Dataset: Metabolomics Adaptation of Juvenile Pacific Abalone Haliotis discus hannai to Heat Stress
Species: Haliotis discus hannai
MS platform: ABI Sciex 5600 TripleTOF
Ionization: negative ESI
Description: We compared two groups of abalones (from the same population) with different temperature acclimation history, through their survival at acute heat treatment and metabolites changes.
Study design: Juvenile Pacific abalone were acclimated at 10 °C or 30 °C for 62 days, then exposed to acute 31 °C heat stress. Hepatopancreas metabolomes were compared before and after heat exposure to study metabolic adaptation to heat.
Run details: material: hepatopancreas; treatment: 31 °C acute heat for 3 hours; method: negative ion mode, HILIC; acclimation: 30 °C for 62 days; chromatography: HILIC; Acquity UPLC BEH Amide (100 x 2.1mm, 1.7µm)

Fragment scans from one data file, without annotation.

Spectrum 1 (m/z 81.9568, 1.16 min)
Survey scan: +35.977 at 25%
41.9978, int 100; 63.9660, int 43; 79.9585, int 100; 81.9588, int 100

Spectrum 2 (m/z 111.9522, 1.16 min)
79.9585, int 100

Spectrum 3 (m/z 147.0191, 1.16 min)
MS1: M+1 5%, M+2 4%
46.9970, int 100

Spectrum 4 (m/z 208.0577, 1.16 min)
41.9996, int 63; 46.9960, int 33; 66.0347, int 5; 71.0128, int 5; 79.9585, int 100; 80.9644, int 9; 94.9789, int 19; 96.0529, int 5
99.0089, int 7; 100.0717, int 5; 106.9783, int 25; 112.0517, int 15; 122.9760, int 26; 208.0563, int 13

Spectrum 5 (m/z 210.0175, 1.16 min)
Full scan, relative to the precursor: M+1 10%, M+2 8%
41.9996, int 57; 59.0147, int 4; 61.9865, int 59; 64.9668, int 4; 79.9585, int 100; 80.9669, int 79; 81.9537, int 11; 96.9585, int 7
106.9783, int 46; 108.9994, int 18; 112.0546, int 7; 114.0088, int 7; 149.9838, int 41; 183.0124, int 7

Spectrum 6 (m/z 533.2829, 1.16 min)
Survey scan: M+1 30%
99.0075, int 2; 147.0110, int 3; 474.2387, int 41; 489.2626, int 100

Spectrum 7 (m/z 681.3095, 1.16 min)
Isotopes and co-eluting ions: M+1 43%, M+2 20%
99.0075, int 26; 147.0110, int 42; 460.2205, int 3; 474.2387, int 48; 489.2626, int 100; 533.2548, int 31

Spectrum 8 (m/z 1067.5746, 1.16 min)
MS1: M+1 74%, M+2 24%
533.2515, int 100

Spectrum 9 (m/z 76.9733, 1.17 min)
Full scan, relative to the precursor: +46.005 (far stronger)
59.9707, int 100; 61.0551, int 9; 76.9710, int 85

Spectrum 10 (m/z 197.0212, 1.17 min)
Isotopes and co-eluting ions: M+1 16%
59.0158, int 6; 68.0193, int 2; 79.9560, int 8; 80.9695, int 2; 81.9486, int 2; 82.9567, int 2; 96.9585, int 100; 98.0269, int 2
101.0610, int 2; 119.0173, int 4; 122.9745, int 2; 125.0150, int 4; 133.0499, int 2; 153.0681, int 2

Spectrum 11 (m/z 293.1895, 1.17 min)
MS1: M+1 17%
46.9970, int 9; 79.9560, int 18; 80.9631, int 9; 87.0074, int 9; 94.9802, int 9; 96.9627, int 22; 99.0075, int 13; 122.9729, int 100
124.0067, int 9; 173.0179, int 9; 177.0897, int 9; 220.1479, int 30; 221.1499, int 58; 236.1049, int 13

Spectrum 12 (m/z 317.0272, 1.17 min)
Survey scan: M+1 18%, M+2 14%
41.9987, int 20; 46.9960, int 13; 58.0310, int 8; 59.0330, int 4; 79.9572, int 4; 80.9606, int 4; 91.0554, int 8; 97.0028, int 4
99.0075, int 100; 109.0698, int 4; 122.9776, int 6; 147.0093, int 19; 168.9879, int 6; 225.0140, int 6

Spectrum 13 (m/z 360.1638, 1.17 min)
41.9960, int 7; 79.9572, int 49; 80.9682, int 37; 106.9798, int 15; 108.9965, int 15; 122.9760, int 22; 124.0083, int 30; 164.0375, int 100
188.0426, int 15; 206.0463, int 61; 296.0904, int 15; 300.0036, int 22; 333.1756, int 22; 342.1307, int 15

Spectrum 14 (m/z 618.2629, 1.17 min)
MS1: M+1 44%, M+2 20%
61.9887, int 100; 79.9572, int 4; 80.9669, int 4; 99.0117, int 4; 122.9713, int 13; 147.0110, int 17; 168.0247, int 9; 360.0533, int 13
489.2564, int 22; 533.2450, int 41; 536.2737, int 9; 555.2322, int 87; 556.2194, int 9; 600.2291, int 9

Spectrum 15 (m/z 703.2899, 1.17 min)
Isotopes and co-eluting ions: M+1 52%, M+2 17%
99.0103, int 7; 147.0127, int 11; 489.2502, int 4; 533.2483, int 7; 555.2289, int 100; 659.2796, int 7

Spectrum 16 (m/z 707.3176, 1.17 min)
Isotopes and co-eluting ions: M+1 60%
97.0028, int 2; 112.9968, int 5; 173.0197, int 100; 533.2612, int 2; 555.2355, int 5

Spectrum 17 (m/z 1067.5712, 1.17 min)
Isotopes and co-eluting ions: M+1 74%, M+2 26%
533.2483, int 100

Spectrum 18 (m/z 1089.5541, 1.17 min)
533.2515, int 100; 555.2322, int 33; 1067.5153, int 20

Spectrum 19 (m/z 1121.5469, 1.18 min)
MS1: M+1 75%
483.2045, int 3; 511.2094, int 5; 543.2410, int 3; 555.2322, int 28; 586.2370, int 3; 587.2241, int 100; 588.2224, int 3; 1089.5106, int 12

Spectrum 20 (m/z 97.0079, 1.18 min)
78.9664, int 4; 79.9573, int 100; 81.9525, int 5

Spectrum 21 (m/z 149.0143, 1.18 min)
46.9961, int 10; 48.9918, int 100

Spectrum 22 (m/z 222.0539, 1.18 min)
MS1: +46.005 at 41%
42.0006, int 11; 46.9999, int 7; 48.9957, int 4; 59.0126, int 15; 60.0154, int 7; 79.9573, int 100; 80.9632, int 15; 81.9500, int 4
94.9817, int 4; 99.0118, int 7; 106.9784, int 11; 124.0069, int 15; 136.0018, int 7; 178.0600, int 7

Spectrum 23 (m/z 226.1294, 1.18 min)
41.9997, int 67; 59.0148, int 67; 61.9888, int 33; 78.9190, int 67; 79.9586, int 67; 80.9645, int 67; 82.0403, int 33; 83.0144, int 33
94.9804, int 33; 96.0062, int 100; 96.9572, int 33; 122.9715, int 67; 140.9795, int 67; 141.1080, int 100

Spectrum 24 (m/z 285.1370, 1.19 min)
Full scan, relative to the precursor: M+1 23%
59.0126, int 61; 79.9586, int 22; 80.9620, int 12; 96.9614, int 25; 99.0076, int 20; 122.9746, int 60; 124.0053, int 72; 213.0175, int 16
215.1188, int 31; 225.1577, int 16; 240.0341, int 16; 257.0037, int 52; 257.1276, int 16; 267.1153, int 100

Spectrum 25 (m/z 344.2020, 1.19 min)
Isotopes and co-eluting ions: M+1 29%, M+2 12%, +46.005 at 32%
41.9988, int 100; 58.0311, int 41; 61.9888, int 11; 79.9573, int 11; 80.9607, int 11; 91.0528, int 35; 97.0001, int 11; 106.9813, int 11
108.0451, int 11; 112.9999, int 11; 114.0015, int 17; 124.0100, int 22; 174.0270, int 17; 272.2013, int 85

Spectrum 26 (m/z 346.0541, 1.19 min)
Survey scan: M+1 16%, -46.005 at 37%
42.0006, int 12; 61.9899, int 12; 79.9611, int 18; 80.9658, int 73; 96.0117, int 12; 106.9799, int 24; 119.9730, int 12; 122.9777, int 18
124.0069, int 24; 152.0044, int 12; 203.0258, int 12; 223.9847, int 30; 272.2060, int 18; 319.1646, int 100

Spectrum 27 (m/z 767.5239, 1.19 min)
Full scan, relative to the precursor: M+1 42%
79.9536, int 17; 80.9696, int 17; 94.9790, int 17; 122.9746, int 20; 125.0089, int 17; 152.9936, int 17; 255.2314, int 100; 301.2247, int 80
319.1646, int 20; 346.0361, int 60; 437.1855, int 20; 511.2514, int 20; 529.2422, int 20; 533.2651, int 20

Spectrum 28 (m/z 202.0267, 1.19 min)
42.0006, int 5; 44.9976, int 2; 45.9967, int 2; 50.0032, int 2; 59.0126, int 5; 78.9227, int 2; 79.9573, int 58; 80.9670, int 5
81.9538, int 2; 85.0290, int 2; 94.0295, int 100; 96.9572, int 7; 99.9242, int 5; 106.9784, int 9

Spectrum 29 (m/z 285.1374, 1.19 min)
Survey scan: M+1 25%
46.9951, int 13; 59.0126, int 100; 61.9866, int 10; 79.9586, int 10; 94.0282, int 10; 96.9642, int 16; 99.0090, int 19; 122.9762, int 34
124.0069, int 13; 215.1168, int 16; 225.1577, int 13; 257.0059, int 16; 257.1231, int 13; 267.1107, int 40

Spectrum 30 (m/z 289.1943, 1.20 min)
42.0006, int 27; 59.0126, int 27; 61.9899, int 41; 73.0403, int 27; 80.9670, int 27; 94.9790, int 27; 112.9969, int 27; 115.0407, int 54
119.9730, int 27; 122.9746, int 100; 125.0623, int 27; 169.0393, int 41; 187.0191, int 41; 267.1084, int 41

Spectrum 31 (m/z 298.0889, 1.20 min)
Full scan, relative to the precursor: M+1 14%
41.9988, int 2; 48.9937, int 2; 61.9932, int 5; 79.9561, int 14; 80.9670, int 7; 82.9568, int 2; 88.0435, int 5; 99.0090, int 9
100.0127, int 5; 106.9799, int 7; 122.9731, int 7; 124.0069, int 100; 175.0500, int 5; 280.0614, int 5

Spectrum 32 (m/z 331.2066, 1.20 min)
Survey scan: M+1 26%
59.0126, int 60; 61.9888, int 40; 69.0315, int 40; 71.0532, int 40; 79.9586, int 40; 83.0503, int 80; 99.0062, int 60; 109.0714, int 60
111.0440, int 60; 124.0053, int 80; 127.0772, int 80; 135.0317, int 100; 217.1600, int 60; 269.1909, int 100

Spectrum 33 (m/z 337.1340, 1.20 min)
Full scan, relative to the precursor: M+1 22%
91.0541, int 86; 93.0333, int 23; 96.9572, int 23; 99.0090, int 23; 116.0482, int 30; 121.0282, int 38; 122.9746, int 23; 124.0131, int 30
128.0486, int 30; 132.0485, int 23; 150.0580, int 100; 163.0403, int 30; 190.0485, int 67; 319.2273, int 91

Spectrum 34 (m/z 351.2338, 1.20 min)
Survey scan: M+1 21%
43.0176, int 13; 59.0158, int 26; 61.9877, int 100; 69.0350, int 20; 79.9561, int 13; 80.9607, int 13; 95.0242, int 13; 96.9586, int 13
97.0624, int 20; 99.0090, int 20; 122.9746, int 63; 190.0524, int 20; 193.1257, int 20; 319.2248, int 20

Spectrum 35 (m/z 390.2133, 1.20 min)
61.9866, int 13; 79.9548, int 19; 80.9645, int 26; 97.0624, int 6; 99.0202, int 6; 106.9799, int 6; 121.9917, int 6; 122.9777, int 13
124.0069, int 100; 124.9696, int 6; 152.0061, int 13; 242.0501, int 79; 266.0689, int 13; 346.1930, int 19

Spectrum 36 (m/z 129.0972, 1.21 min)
41.0038, int 73; 42.0015, int 29; 45.0004, int 13; 55.0222, int 29; 56.9834, int 13; 65.0019, int 29; 67.0205, int 100; 69.0384, int 15
71.0116, int 13; 80.9201, int 13; 83.0514, int 29; 84.9926, int 13

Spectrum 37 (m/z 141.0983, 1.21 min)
59.0136, int 3; 79.9572, int 100; 94.9802, int 19; 122.9760, int 12

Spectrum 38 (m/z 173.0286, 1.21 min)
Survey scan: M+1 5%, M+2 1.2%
41.9987, int 100; 97.0042, int 3; 112.9982, int 13

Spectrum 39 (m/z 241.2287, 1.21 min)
41.9978, int 45; 45.9937, int 10; 46.9960, int 15; 69.0127, int 10; 79.9585, int 10; 80.9619, int 15; 85.0056, int 10; 96.9571, int 100
99.0075, int 15; 110.0008, int 10; 112.9982, int 29; 119.9759, int 10; 169.9941, int 10; 184.0176, int 10

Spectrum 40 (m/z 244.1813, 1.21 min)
41.9996, int 7; 46.9931, int 7; 47.9994, int 11; 61.9898, int 11; 79.9585, int 45; 80.9669, int 26; 81.9524, int 39; 96.9599, int 14
99.0103, int 14; 106.9841, int 7; 119.9774, int 18; 124.0067, int 11; 125.0071, int 14; 126.0037, int 100

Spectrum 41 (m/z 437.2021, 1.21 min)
61.9876, int 50; 78.9164, int 75; 79.9572, int 25; 80.9720, int 25; 99.0103, int 50; 109.0654, int 25; 110.0008, int 25; 122.9760, int 50
124.0114, int 50; 152.9933, int 50; 169.0610, int 50; 289.1766, int 50; 357.1711, int 75; 371.1882, int 100

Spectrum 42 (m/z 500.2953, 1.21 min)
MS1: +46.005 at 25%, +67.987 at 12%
61.9898, int 7; 99.0117, int 7; 112.9564, int 4; 122.9713, int 7; 183.1151, int 7; 208.0623, int 7; 299.1693, int 26; 300.1935, int 7
307.2640, int 7; 371.2289, int 11; 396.2268, int 7; 428.2399, int 7; 438.2316, int 24; 470.2594, int 100

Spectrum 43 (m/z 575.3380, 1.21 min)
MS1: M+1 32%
122.9744, int 100; 147.0092, int 4; 299.1718, int 4; 470.2868, int 4; 500.1711, int 4

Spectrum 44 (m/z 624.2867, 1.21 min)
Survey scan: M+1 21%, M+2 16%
122.9744, int 100

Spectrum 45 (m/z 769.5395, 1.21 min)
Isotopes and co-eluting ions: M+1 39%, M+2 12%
79.9597, int 16; 96.9543, int 16; 122.9760, int 65; 171.0070, int 16; 255.2289, int 100; 301.2048, int 16; 302.2105, int 16; 303.2423, int 33
439.1942, int 16; 483.2632, int 33; 512.2680, int 16; 513.2736, int 16; 531.2802, int 16; 767.1069, int 33

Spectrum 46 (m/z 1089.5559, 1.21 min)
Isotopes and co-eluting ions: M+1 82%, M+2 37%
234.0450, int 4; 255.2244, int 10; 294.0433, int 4; 460.5249, int 4; 466.2454, int 4; 473.1009, int 4; 480.4930, int 4; 513.2576, int 4
513.7927, int 4; 555.2421, int 100; 556.2260, int 5; 557.2274, int 5; 769.2179, int 5; 769.4868, int 96

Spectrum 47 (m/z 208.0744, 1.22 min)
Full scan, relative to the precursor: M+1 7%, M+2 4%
41.9987, int 4; 59.0136, int 4; 79.9572, int 100; 80.9644, int 17; 94.9789, int 2; 100.0745, int 5; 106.9797, int 21; 122.9760, int 2
124.0083, int 7; 142.0894, int 5; 144.1033, int 3

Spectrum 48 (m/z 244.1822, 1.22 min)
41.9987, int 10; 59.0136, int 10; 79.9560, int 100; 80.9657, int 53; 81.9537, int 24; 94.9830, int 10; 96.9613, int 24; 106.9812, int 24
108.9745, int 15; 119.9728, int 31; 124.0098, int 15; 126.0021, int 91; 142.0877, int 19; 208.0664, int 19

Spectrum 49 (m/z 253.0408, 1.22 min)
59.0136, int 7; 65.9993, int 7; 78.9251, int 7; 79.9585, int 22; 80.9631, int 100; 81.9524, int 7; 96.9557, int 15; 99.0271, int 7
115.0390, int 15; 122.9760, int 15; 124.9694, int 15; 126.0037, int 15; 144.0493, int 15; 167.0806, int 22

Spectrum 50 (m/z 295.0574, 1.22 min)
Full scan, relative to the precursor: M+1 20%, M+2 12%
46.9970, int 13; 71.0116, int 2; 99.0075, int 100; 124.0083, int 5; 147.0110, int 10

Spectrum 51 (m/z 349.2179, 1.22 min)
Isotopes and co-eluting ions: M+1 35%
43.0212, int 40; 79.9572, int 60; 80.9657, int 80; 83.0501, int 60; 91.0540, int 60; 95.0501, int 60; 111.0779, int 60; 122.9744, int 100
125.0983, int 60; 155.0706, int 100; 181.1181, int 60; 244.1708, int 60; 267.1976, int 60; 331.1266, int 80

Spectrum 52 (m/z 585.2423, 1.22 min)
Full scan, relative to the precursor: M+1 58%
75.0074, int 3; 122.9729, int 2; 147.0161, int 2; 242.0519, int 2; 481.1986, int 20; 482.2010, int 3; 487.2504, int 2; 509.1969, int 100
511.2157, int 2; 525.1920, int 2; 541.2219, int 12; 553.1909, int 2

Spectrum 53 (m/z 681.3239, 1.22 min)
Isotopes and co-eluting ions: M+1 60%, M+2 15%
99.0089, int 9; 147.0110, int 16; 483.2168, int 7; 489.2626, int 19; 511.2157, int 31; 533.2515, int 100; 543.2344, int 5; 587.2411, int 2

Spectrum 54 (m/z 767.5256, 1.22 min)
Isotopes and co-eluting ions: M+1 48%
99.0075, int 4; 147.0144, int 8; 152.9951, int 8; 255.2334, int 40; 257.2219, int 4; 300.2909, int 4; 301.2048, int 15; 346.0879, int 4
437.2055, int 8; 461.2581, int 4; 474.2417, int 4; 489.2626, int 19; 533.2515, int 100; 555.2321, int 8

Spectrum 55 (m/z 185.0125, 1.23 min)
41.0029, int 43; 41.9978, int 100; 46.9989, int 50; 55.0180, int 100; 59.0125, int 100; 61.9943, int 50; 69.0361, int 50; 72.9910, int 50
79.9598, int 100; 87.0415, int 50; 94.9871, int 50; 96.9627, int 100; 99.0089, int 50; 122.9761, int 100

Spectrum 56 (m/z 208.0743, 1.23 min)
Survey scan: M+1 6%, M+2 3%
41.9996, int 3; 59.0136, int 3; 79.9572, int 100; 80.9644, int 17; 100.0773, int 4; 106.9798, int 23; 124.0067, int 6; 142.0861, int 5
144.1017, int 3

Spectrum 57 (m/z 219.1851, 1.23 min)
46.9951, int 4; 59.0147, int 16; 61.9699, int 4; 79.9585, int 100; 80.9619, int 28; 103.0570, int 8; 106.9783, int 16; 110.0215, int 8
111.0291, int 12; 122.9698, int 8; 124.0052, int 12; 131.0443, int 8; 142.0878, int 12; 208.0644, int 46

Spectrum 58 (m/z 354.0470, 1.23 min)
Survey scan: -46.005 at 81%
61.9943, int 5; 79.9572, int 11; 80.9682, int 5; 94.9857, int 16; 96.9585, int 11; 99.0089, int 5; 106.9783, int 11; 112.0056, int 5
117.0464, int 5; 119.9729, int 11; 122.9729, int 100; 124.0067, int 21; 206.0483, int 11; 208.0604, int 49

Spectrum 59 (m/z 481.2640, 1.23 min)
61.9898, int 14; 99.0075, int 100; 122.9761, int 73; 123.9786, int 14; 129.0507, int 14; 139.1167, int 14; 147.0110, int 85; 149.0937, int 21
153.0595, int 14; 169.0866, int 21; 193.0942, int 21; 206.1311, int 21; 315.1924, int 21; 333.2065, int 28

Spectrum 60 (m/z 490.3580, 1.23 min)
61.9887, int 67; 79.9572, int 67; 80.9669, int 100; 99.0075, int 100; 119.9683, int 33; 122.9698, int 67; 124.0036, int 67; 147.0110, int 67
163.1137, int 33; 173.0142, int 33; 194.0171, int 33; 204.0361, int 33; 206.1311, int 33; 475.2492, int 67

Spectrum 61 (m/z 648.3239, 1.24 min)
80.9644, int 11; 99.0047, int 17; 122.9729, int 11; 147.0076, int 23; 208.0644, int 11; 234.0215, int 6; 282.1440, int 6; 468.2352, int 6
470.2626, int 100; 482.2568, int 6; 490.0868, int 6; 490.3295, int 35; 500.2655, int 23; 533.2646, int 6

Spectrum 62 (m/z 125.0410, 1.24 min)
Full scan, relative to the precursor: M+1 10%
42.0006, int 100; 79.9560, int 4; 81.9550, int 78; 96.9751, int 2

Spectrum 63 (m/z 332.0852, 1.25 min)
59.0104, int 4; 79.9572, int 34; 80.9669, int 7; 94.9789, int 4; 106.9783, int 4; 122.9729, int 38; 124.0067, int 100; 127.0533, int 4
164.0807, int 4; 174.0212, int 4; 181.0709, int 4; 208.0705, int 20; 234.0279, int 7; 305.1518, int 24

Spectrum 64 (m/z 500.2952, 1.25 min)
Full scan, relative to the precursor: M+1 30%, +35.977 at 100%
61.9887, int 8; 122.9807, int 5; 124.0083, int 5; 140.9860, int 5; 208.0685, int 5; 243.0194, int 5; 281.1652, int 5; 282.1298, int 5
299.1597, int 18; 307.2617, int 5; 332.1248, int 5; 371.2317, int 11; 438.2318, int 8; 470.2626, int 100

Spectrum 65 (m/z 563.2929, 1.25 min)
61.9887, int 100; 99.0089, int 11; 111.0439, int 7; 122.9761, int 11; 147.0110, int 11; 155.0881, int 7; 299.1791, int 7; 386.1930, int 7
470.2565, int 41; 475.2462, int 11; 490.2050, int 11; 501.2215, int 15; 519.2319, int 35; 545.2278, int 11

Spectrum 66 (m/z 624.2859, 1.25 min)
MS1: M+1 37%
79.9572, int 4; 122.9714, int 100; 147.0093, int 4; 519.2447, int 4; 563.2380, int 7

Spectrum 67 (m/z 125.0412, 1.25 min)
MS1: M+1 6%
41.9997, int 100; 79.9560, int 2; 81.9538, int 67

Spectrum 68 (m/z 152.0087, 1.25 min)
41.0155, int 4; 41.9978, int 10; 44.0011, int 4; 45.9938, int 15; 58.0289, int 5; 59.0126, int 4; 60.0067, int 5; 79.9573, int 100
80.9645, int 15; 81.9550, int 25; 96.9600, int 5; 106.9827, int 10; 121.0265, int 5; 122.0382, int 5

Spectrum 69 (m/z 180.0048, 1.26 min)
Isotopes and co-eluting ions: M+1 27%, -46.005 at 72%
41.9997, int 8; 45.9976, int 4; 59.0158, int 8; 61.9910, int 4; 64.0256, int 4; 68.9952, int 8; 72.0075, int 8; 79.9585, int 100
80.9632, int 63; 96.9586, int 37; 106.9784, int 20; 107.9749, int 12; 137.0082, int 8; 152.0060, int 8

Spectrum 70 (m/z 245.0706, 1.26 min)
44.9985, int 7; 46.9970, int 7; 59.0180, int 7; 71.0140, int 7; 79.9573, int 20; 80.9657, int 62; 81.9563, int 10; 82.9619, int 14
96.9600, int 100; 98.9572, int 76; 101.0596, int 7; 124.0115, int 7; 125.0292, int 7; 140.9644, int 20

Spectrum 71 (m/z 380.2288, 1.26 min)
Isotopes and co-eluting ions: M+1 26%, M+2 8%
61.9877, int 16; 79.9548, int 50; 80.9632, int 47; 94.9776, int 16; 99.0020, int 16; 106.9769, int 16; 119.9729, int 16; 122.9761, int 65
124.0084, int 100; 152.0112, int 25; 210.0537, int 16; 232.0287, int 16; 234.0216, int 41; 298.0743, int 16

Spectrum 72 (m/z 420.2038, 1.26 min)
61.9910, int 17; 63.9604, int 28; 64.9702, int 11; 99.0062, int 17; 108.0099, int 100; 122.9761, int 22; 124.0068, int 17; 192.1387, int 17
219.1338, int 17; 312.2330, int 22; 328.1927, int 22; 356.2266, int 17; 380.0619, int 17; 380.2099, int 46

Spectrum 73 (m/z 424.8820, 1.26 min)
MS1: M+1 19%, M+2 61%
43.0010, int 6; 59.0180, int 12; 61.9877, int 18; 79.9560, int 6; 96.9572, int 12; 99.0048, int 12; 122.9792, int 6; 124.0037, int 100
126.0054, int 6; 147.0196, int 6; 149.9856, int 6; 157.0739, int 6; 167.0045, int 6; 277.0966, int 12

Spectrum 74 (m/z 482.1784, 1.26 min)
61.9877, int 100; 79.9598, int 5; 80.9670, int 5; 96.9641, int 5; 99.0076, int 16; 119.9760, int 5; 122.9745, int 16; 124.0115, int 16
147.0111, int 16; 169.0958, int 5; 193.0865, int 5; 203.0377, int 5; 206.1291, int 5; 241.0104, int 11

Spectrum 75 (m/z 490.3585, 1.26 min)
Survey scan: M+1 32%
61.9877, int 67; 80.9619, int 100; 122.9745, int 100; 140.9911, int 33; 234.0194, int 33; 240.9995, int 67; 270.0030, int 33; 291.0510, int 33
316.1238, int 33; 322.0984, int 33; 342.0166, int 33; 342.1882, int 33; 382.0645, int 67; 475.2556, int 67

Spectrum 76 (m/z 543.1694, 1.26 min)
61.9877, int 2; 79.9585, int 4; 80.9645, int 2; 94.9830, int 4; 96.9572, int 6; 119.9699, int 2; 122.9745, int 100; 140.9894, int 4
153.9754, int 2; 173.0143, int 2; 186.0689, int 2; 187.0401, int 2; 359.9762, int 4; 490.3422, int 17

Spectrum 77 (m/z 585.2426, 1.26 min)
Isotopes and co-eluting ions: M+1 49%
122.9745, int 2; 481.1990, int 20; 482.2076, int 3; 509.1942, int 100; 511.2162, int 2; 541.2256, int 12

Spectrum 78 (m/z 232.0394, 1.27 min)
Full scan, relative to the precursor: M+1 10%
41.9988, int 2; 59.0158, int 2; 61.9877, int 6; 66.0336, int 7; 78.0363, int 3; 79.9585, int 9; 80.9632, int 15; 94.0295, int 68
99.0090, int 3; 106.0313, int 5; 106.9798, int 21; 119.9760, int 2; 124.0397, int 100

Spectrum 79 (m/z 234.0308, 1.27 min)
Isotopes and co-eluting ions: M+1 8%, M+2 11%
41.9988, int 3; 80.9657, int 100; 121.9916, int 3; 124.0412, int 2; 126.0322, int 11; 133.9918, int 6; 152.0424, int 4

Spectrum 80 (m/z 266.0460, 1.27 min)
59.0169, int 16; 61.9877, int 32; 79.9573, int 74; 80.9670, int 45; 96.9586, int 24; 99.0118, int 16; 100.0380, int 16; 106.9784, int 24
119.9745, int 100; 122.9792, int 16; 124.0052, int 40; 136.0083, int 32; 152.0060, int 16; 208.0625, int 24

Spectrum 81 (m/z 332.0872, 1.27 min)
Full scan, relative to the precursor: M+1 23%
61.9888, int 7; 79.9585, int 32; 80.9645, int 7; 91.0554, int 4; 94.9858, int 4; 106.9813, int 11; 122.0258, int 4; 122.9714, int 40
124.0052, int 100; 149.9874, int 4; 178.0186, int 4; 206.0706, int 9; 208.0645, int 36; 305.1544, int 14

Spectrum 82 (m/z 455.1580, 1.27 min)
80.9619, int 28; 96.9613, int 28; 99.0104, int 28; 119.9699, int 28; 122.9714, int 57; 124.0084, int 28; 147.0111, int 28; 243.0764, int 43
260.1083, int 43; 285.1238, int 28; 289.1768, int 43; 381.2601, int 43; 389.1455, int 100; 444.1562, int 43

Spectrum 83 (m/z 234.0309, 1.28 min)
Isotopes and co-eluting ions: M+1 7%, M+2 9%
41.9987, int 6; 79.9560, int 3; 80.9657, int 100; 121.9900, int 3; 125.0338, int 3; 126.0305, int 12; 133.9900, int 7; 152.0475, int 4

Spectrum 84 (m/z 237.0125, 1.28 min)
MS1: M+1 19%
41.0020, int 3; 44.9994, int 3; 59.0114, int 23; 68.0135, int 4; 79.9585, int 34; 80.9644, int 42; 89.0232, int 21; 95.0268, int 4
96.0446, int 4; 111.9877, int 6; 124.0051, int 100; 126.0258, int 4; 150.0234, int 12; 176.0049, int 21

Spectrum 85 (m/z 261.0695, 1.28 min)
41.9996, int 20; 59.0179, int 7; 61.9876, int 14; 73.0150, int 7; 78.9151, int 7; 80.9644, int 20; 96.9599, int 77; 99.0061, int 20
112.9997, int 63; 124.0051, int 43; 138.9709, int 100; 153.0281, int 20; 225.0161, int 14; 243.0171, int 27

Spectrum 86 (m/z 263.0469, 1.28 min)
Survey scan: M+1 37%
59.0125, int 60; 68.9975, int 13; 79.9572, int 26; 80.9644, int 100; 97.0415, int 26; 106.9812, int 19; 115.0420, int 19; 116.9247, int 13
119.9728, int 13; 122.9729, int 13; 124.0067, int 32; 127.0517, int 63; 150.0234, int 13; 222.9676, int 19

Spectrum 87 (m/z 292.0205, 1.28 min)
41.9969, int 41; 61.9865, int 68; 71.0116, int 14; 79.9610, int 27; 80.9657, int 55; 91.0554, int 14; 94.9802, int 14; 99.0061, int 27
122.9760, int 41; 124.0067, int 55; 127.0581, int 27; 184.0195, int 100; 230.0484, int 55; 264.0438, int 27

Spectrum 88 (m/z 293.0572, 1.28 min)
79.9534, int 19; 80.9657, int 14; 94.9816, int 14; 96.9585, int 32; 99.0089, int 23; 113.0341, int 46; 114.0193, int 14; 122.9760, int 100
144.0291, int 31; 190.0153, int 29; 208.0664, int 23; 220.1417, int 49; 221.1541, int 87; 236.1070, int 23

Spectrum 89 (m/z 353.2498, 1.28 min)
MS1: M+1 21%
59.0168, int 45; 79.9585, int 30; 94.9802, int 30; 96.9613, int 45; 99.0075, int 30; 122.9760, int 61; 124.0083, int 45; 125.0338, int 45
193.1215, int 45; 221.1478, int 45; 223.1313, int 45; 245.0587, int 45; 295.1891, int 100; 317.2089, int 45

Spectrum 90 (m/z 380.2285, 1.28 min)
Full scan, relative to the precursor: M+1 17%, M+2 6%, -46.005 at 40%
41.9978, int 35; 61.9876, int 35; 79.9597, int 35; 80.9657, int 58; 94.9816, int 23; 106.9812, int 88; 122.9760, int 100; 124.0036, int 46
126.0337, int 23; 152.0059, int 35; 232.0221, int 23; 234.0235, int 58; 295.0394, int 23; 295.1939, int 23

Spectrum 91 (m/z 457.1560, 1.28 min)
61.9898, int 100; 78.9189, int 33; 79.9597, int 33; 96.9682, int 33; 122.9776, int 100; 124.0004, int 33; 125.0354, int 33; 127.0739, int 33
140.9826, int 67; 184.0500, int 67; 187.1092, int 67; 309.2107, int 67; 389.1452, int 100; 419.1600, int 67
